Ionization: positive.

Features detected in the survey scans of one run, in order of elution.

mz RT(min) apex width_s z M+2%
235.980 8.45 4.5e5 13 - -
466.249 8.45 3.8e5 16 - -
284.911 8.45 3.7e5 13 - -
241.884 8.45 2.7e5 16 - -
118.469 8.45 2.4e5 16 - -
334.125 8.45 2.4e5 16 - -
353.866 8.45 1.8e5 16 - -
217.003 8.51 8.8e5 19 - -
158.961 8.51 7.9e5 22 - -
344.228 8.51 7.2e5 35 - -
279.159 8.51 4.7e5 16 - -
305.157 8.51 4.6e5 16 - -
213.018 8.51 4.1e5 28 - -
141.958 8.51 3.6e5 19 - -
308.887 8.51 3.2e5 41 - -
228.980 8.51 3.1e5 35 - -
309.937 8.51 3.0e5 19 - -
118.470 8.51 2.9e5 16 - -
163.060 8.51 2.6e5 16 - -
100.655 8.51 1.7e5 16 - -
145.356 8.61 7.7e5 13 - -
145.357 8.66 4.6e5 57 - -
120.081 8.66 2.8e5 13 - -
357.045 8.72 7.6e5 13 - -
278.102 8.72 3.7e5 22 - -
317.111 8.77 3.8e5 19 - -
379.081 8.77 2.5e5 13 - -
254.949 8.82 6.2e5 16 - -
224.011 8.82 5.7e5 44 - -
186.981 8.82 4.7e5 19 - -
187.958 8.82 4.2e5 19 - -
277.965 8.87 8.9e5 13 - -
214.003 8.87 8.5e5 13 - -
204.967 8.87 8.2e5 13 - -
228.986 8.87 8.2e5 13 - -
203.983 8.87 5.6e5 13 - -
258.886 8.87 3.1e5 19 - -
291.951 8.87 2.5e5 25 - -
180.989 8.87 1.4e5 16 - -
453.698 8.93 7.9e5 13 - -
